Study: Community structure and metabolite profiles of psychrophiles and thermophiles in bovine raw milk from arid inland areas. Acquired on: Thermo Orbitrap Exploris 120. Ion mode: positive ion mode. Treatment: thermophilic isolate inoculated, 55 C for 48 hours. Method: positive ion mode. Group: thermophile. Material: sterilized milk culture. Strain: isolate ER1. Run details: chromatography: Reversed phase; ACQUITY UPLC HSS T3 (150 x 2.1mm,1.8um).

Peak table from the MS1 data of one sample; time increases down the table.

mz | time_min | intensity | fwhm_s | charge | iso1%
240.1959 | 5.18 | 7.8e4 | 2 | - | -
428.3355 | 5.18 | 6.3e4 | 3 | - | -
123.0917 | 5.18 | 3.9e4 | 2 | - | -
186.2216 | 5.18 | 3.8e5 | 2 | 1 | 15
109.0223 | 5.18 | 2.1e5 | 39 | - | -
394.2071 | 5.18 | 1.5e5 | 2 | 1 | 21
258.2063 | 5.18 | 6.8e4 | 2 | - | -
117.9595 | 5.18 | 6.4e4 | 8 | - | -
360.2324 | 5.18 | 6.2e4 | 2 | - | -
370.3679 | 5.18 | 5.2e4 | 2 | - | -
119.5278 | 5.18 | 4.4e4 | 3 | - | -
334.4793 | 5.18 | 4.4e4 | 3 | - | -
422.2383 | 5.18 | 4.3e4 | 2 | - | -
813.5057 | 5.18 | 3.6e4 | 4 | - | -
697.4771 | 5.18 | 3.6e4 | 5 | - | -
582.3262 | 5.19 | 8.8e4 | 3 | - | -
315.6313 | 5.19 | 8.0e4 | 3 | - | -
205.1221 | 5.19 | 3.9e4 | 2 | - | -
560.3441 | 5.19 | 3.6e5 | 2 | 1 | 38
112.5196 | 5.19 | 8.0e4 | 5 | - | -
363.2379 | 5.19 | 5.7e4 | 3 | - | -
401.0443 | 5.19 | 4.8e4 | 5 | - | -
762.4900 | 5.19 | 4.2e4 | 2 | - | -
352.1238 | 5.19 | 5.0e4 | 10 | - | -
267.1955 | 5.19 | 4.8e4 | 5 | - | -
578.5241 | 5.19 | 4.4e4 | 3 | - | -
292.1912 | 5.19 | 4.0e4 | 4 | - | -
496.3397 | 5.19 | 3.7e4 | 5 | - | -
124.0899 | 5.19 | 3.6e4 | 4 | - | -
224.0917 | 5.20 | 1.9e5 | 4 | 1 | 21
288.3171 | 5.20 | 1.5e5 | 3 | - | -
310.2715 | 5.20 | 1.8e5 | 3 | 1 | 17
163.1118 | 5.20 | 1.5e5 | 3 | - | -
288.2623 | 5.20 | 1.1e5 | 2 | - | -
119.5136 | 5.20 | 5.4e4 | 3 | - | -
334.7301 | 5.20 | 4.9e4 | 5 | - | -
315.4307 | 5.20 | 4.1e4 | 2 | - | -
215.1256 | 5.20 | 3.9e4 | 20 | - | -
391.8348 | 5.21 | 1.9e5 | 3 | 2 | 49
288.1756 | 5.21 | 1.3e5 | 2 | - | -
